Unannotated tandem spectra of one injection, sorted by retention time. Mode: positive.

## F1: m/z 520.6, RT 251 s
S (above 50% of base peak): 124.1, 133.1, 146.1, 155.1, 177.1 | M (10-50%): 102.1, 102.6, 131.1, 133.6, 144.1, 145.7, 164.1, 168.1, 188.1, 210.1, 221.1, 265.2, 276.2, 433.5, 442.5, 451.5, 453.4

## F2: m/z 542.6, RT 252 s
S (above 50% of base peak): 133.1, 144.1, 166.1, 498.5 | M (10-50%): 102.1, 124.1, 134.1, 146.1, 155.1, 168.6, 177.1, 188.1, 188.6, 210.1, 221.1, 442.5, 451.5, 480.5, 489.5, 499.0, 507.5, 543.0

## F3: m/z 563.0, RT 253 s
S (above 50% of base peak): 133.1, 177.1 | M (10-50%): 102.1, 117.1, 124.1, 144.1, 146.1, 155.1, 166.1, 166.6, 168.1, 173.1, 188.1, 188.6, 191.8, 199.1, 210.1, 213.8, 221.1, 232.1, 254.1, 388.9

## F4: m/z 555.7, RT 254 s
S (above 50% of base peak): 144.1, 177.1 | M (10-50%): 102.1, 113.1, 133.1, 142.1, 146.1, 155.1, 166.6, 188.1, 192.1, 199.1, 219.1, 221.1, 232.1, 233.1, 246.1, 329.1, 437.2, 444.2, 445.8, 521.0

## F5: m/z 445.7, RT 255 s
S (above 50% of base peak): 102.1, 133.1, 144.1 | M (10-50%): 102.6, 124.1, 131.1, 131.7, 137.1, 146.6, 160.4, 166.1, 166.6, 175.1, 177.1, 210.1, 221.1, 232.1, 359.4, 360.8, 375.9, 389.8, 425.2

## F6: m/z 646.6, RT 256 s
S (above 50% of base peak): 120.1, 129.1, 422.2, 457.7, 622.3, 644.0 | M (10-50%): 102.1, 291.7, 323.1, 361.2, 373.8, 390.2, 408.2, 444.2, 486.7, 505.3, 520.2, 521.8, 557.1, 594.3, 628.3, 634.0

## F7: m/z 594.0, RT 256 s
S (above 50% of base peak): 124.1, 133.1, 166.1, 177.1 | M (10-50%): 102.1, 144.1, 146.1, 155.1, 164.1, 168.1, 178.1, 187.1, 188.1, 188.6, 189.8, 192.1, 221.1, 254.1, 347.2, 449.3, 470.0, 567.5

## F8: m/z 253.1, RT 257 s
S (above 50% of base peak): 101.1, 125.1, 153.0, 155.0, 170.0, 172.0 | M (10-50%): 128.0, 167.1, 170.9, 173.0, 173.9, 179.9, 184.2, 203.9, 212.9, 212.9, 216.9, 218.9, 230.9, 234.9, 237.0, 253.0

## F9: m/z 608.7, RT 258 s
S (above 50% of base peak): 124.6, 133.1, 155.1, 177.1 | M (10-50%): 102.1, 135.0, 144.1, 146.1, 166.1, 176.1, 188.1, 190.1, 207.1, 219.1, 280.2, 298.2, 361.2, 521.8, 526.3, 561.8, 593.0, 608.4

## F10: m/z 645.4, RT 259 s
S (above 50% of base peak): 133.1, 144.1, 177.1, 188.1, 232.1 | M (10-50%): 147.1, 166.1, 166.6, 191.8, 206.8, 210.1, 214.5, 221.6, 233.1, 235.8, 265.5, 309.2, 463.7, 504.3, 577.4, 645.4, 645.7

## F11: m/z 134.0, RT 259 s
S (above 50% of base peak): 116.9 | M (10-50%): 89.0, 98.0, 100.0, 107.0, 108.0, 116.0, 116.0, 121.1, 125.0, 133.9, 134.0, 134.1 | W (below 10%): 125.0

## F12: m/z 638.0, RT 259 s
S (above 50% of base peak): 133.1, 144.1, 166.1, 177.1, 188.1, 210.1 | M (10-50%): 99.0, 102.1, 117.1, 124.1, 144.6, 155.1, 160.4, 188.6, 199.1, 206.4, 221.5, 235.8, 250.8, 258.2, 424.5, 462.8

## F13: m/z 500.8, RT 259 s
S (above 50% of base peak): 133.1, 144.1, 177.1, 210.1, 294.5, 500.8 | M (10-50%): 122.4, 144.6, 145.7, 160.4, 167.1, 206.4, 227.1, 232.6, 234.1, 235.8, 248.1, 333.3, 366.9, 396.8, 500.5, 501.0

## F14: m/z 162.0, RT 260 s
S (above 50% of base peak): 125.0, 134.0, 134.9 | M (10-50%): 91.1, 98.0, 98.0, 102.0, 104.0, 107.0, 107.5, 116.0, 116.9, 118.1, 118.9, 134.5, 135.1, 137.0, 142.9, 143.0, 147.0, 151.0, 151.5

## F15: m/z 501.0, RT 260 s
S (above 50% of base peak): 145.7, 152.1, 160.7, 166.1, 166.6, 199.1, 210.1, 232.1, 241.1, 249.1, 390.0, 395.4, 469.3 | M (10-50%): 117.1, 124.1, 177.1, 181.1, 262.1, 276.1, 359.9, 420.8, 500.8

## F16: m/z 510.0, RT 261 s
S (above 50% of base peak): 144.1, 160.7, 163.8, 166.1, 399.5 | M (10-50%): 102.1, 120.1, 133.1, 143.1, 149.3, 178.8, 183.9, 188.1, 193.5, 212.6, 232.1, 251.2, 280.1, 343.8, 350.4, 363.8, 450.8

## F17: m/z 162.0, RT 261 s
S (above 50% of base peak): 89.0, 98.0, 107.0, 125.0, 134.0 | M (10-50%): 98.0, 105.1, 107.5, 116.0, 116.9, 117.1, 120.9, 127.9, 132.0, 132.0, 133.0, 134.5, 134.9, 140.0, 143.0, 152.9, 157.0

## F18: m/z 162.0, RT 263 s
S (above 50% of base peak): 89.0, 98.0, 125.0, 138.9 | M (10-50%): 101.9, 104.9, 107.1, 116.0, 116.9, 118.9, 120.9, 122.0, 122.9, 123.0, 134.0, 134.9, 137.0, 140.0, 143.0, 143.0, 146.0, 147.0

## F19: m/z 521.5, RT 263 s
S (above 50% of base peak): 144.1, 480.5, 507.5 | M (10-50%): 158.1, 168.1, 178.1, 188.1, 276.2, 354.8, 365.4, 368.5, 382.4, 386.5, 388.9, 396.5, 433.2, 444.8, 451.5, 463.0, 467.8, 479.5, 519.3

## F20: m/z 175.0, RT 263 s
S (above 50% of base peak): 139.0, 143.0, 157.0, 158.0, 175.0 | M (10-50%): 92.0, 107.0, 114.0, 117.0, 119.9, 120.9, 121.0, 126.0, 134.5, 134.9, 135.0, 141.0, 146.5, 152.9, 158.2, 159.0, 171.0

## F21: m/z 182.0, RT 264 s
S (above 50% of base peak): 89.0, 116.0, 116.9, 123.0, 134.0, 141.0, 141.0, 143.0, 157.0, 159.0, 177.0 | M (10-50%): 102.0, 104.0, 107.1, 120.9, 125.0, 134.1, 134.9, 141.1, 146.0, 153.0, 164.0

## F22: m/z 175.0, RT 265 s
S (above 50% of base peak): 139.0 | M (10-50%): 98.0, 102.0, 105.1, 121.0, 123.0, 125.0, 125.3, 132.1, 134.9, 135.0, 136.9, 140.0, 141.0, 149.0, 153.0, 155.0, 157.0, 159.0, 167.0, 172.0, 175.0

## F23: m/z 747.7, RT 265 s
S (above 50% of base peak): 129.1, 173.1, 174.1, 185.1, 201.1, 202.1, 214.2, 339.0, 562.2, 575.3, 612.3, 618.7, 635.9, 671.0 | M (10-50%): 230.1, 359.2, 386.2, 526.8, 549.4, 627.9, 696.9, 745.3

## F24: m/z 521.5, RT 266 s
S (above 50% of base peak): 144.1, 366.9, 377.5, 392.9, 405.9, 422.4, 433.5, 442.5, 452.0, 454.0, 454.8, 460.5, 480.3, 480.5, 498.5, 498.6, 516.5, 519.3 | M (10-50%): 395.5, 404.5, 414.2, 507.5

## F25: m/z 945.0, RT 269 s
S (above 50% of base peak): 120.1, 138.1, 159.1, 167.0, 198.1, 204.1, 219.1, 248.1, 293.1, 373.9, 423.2, 626.3, 728.5, 743.2, 759.2, 767.1, 786.7, 805.7, 845.4, 876.1, 941.8, 945.0

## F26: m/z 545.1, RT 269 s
S (above 50% of base peak): 396.5, 451.5, 480.5, 481.0, 489.5, 491.5, 498.5, 507.5 | M (10-50%): 243.1, 321.2, 336.2, 387.0, 395.5, 404.5, 424.2, 451.1, 462.3, 464.0, 498.6, 499.5, 508.0, 509.3

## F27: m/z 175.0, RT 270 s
S (above 50% of base peak): 122.9, 128.9, 134.0, 139.0, 153.0, 157.0, 158.0, 164.0, 175.0 | M (10-50%): 96.1, 115.1, 116.9, 117.0, 120.9, 122.7, 134.9, 137.9, 141.0, 143.0, 159.0, 159.1, 167.0

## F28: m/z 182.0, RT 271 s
S (above 50% of base peak): 116.0, 116.9, 122.9, 134.0, 141.0, 159.0, 177.0 | M (10-50%): 89.0, 97.0, 115.0, 117.0, 121.0, 121.0, 130.0, 132.0, 134.9, 138.9, 138.9, 143.0, 157.0, 169.0, 170.9

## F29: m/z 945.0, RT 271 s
S (above 50% of base peak): 845.7, 879.3, 945.0 | M (10-50%): 110.1, 168.1, 204.1, 274.1, 284.1, 293.1, 314.1, 338.2, 366.1, 443.1, 643.4, 666.8, 718.4, 744.7, 758.7, 831.7, 839.6, 846.6, 856.4

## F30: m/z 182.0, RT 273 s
S (above 50% of base peak): 98.0, 107.0, 123.0, 127.9, 134.0, 141.0, 143.0, 150.9, 153.0 | M (10-50%): 98.0, 102.0, 104.3, 119.9, 125.0, 125.5, 135.1, 146.9, 159.0, 167.1, 175.0, 175.0, 177.0

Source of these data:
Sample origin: Homo sapiens
Mass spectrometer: maXis
Preparation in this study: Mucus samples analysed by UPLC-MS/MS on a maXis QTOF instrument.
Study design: Mucus samples from cystic fibrosis patients (paired lung and sinus), non-CF sinusitis patients and healthy controls were profiled by LC-MS/MS. The design allows comparing sample site (lung vs sinus) within patients.
This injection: material: sinus mucus
Title: CF sinusitis samples
Keywords: cystic fibrosis, sinusitis, sputum
Repository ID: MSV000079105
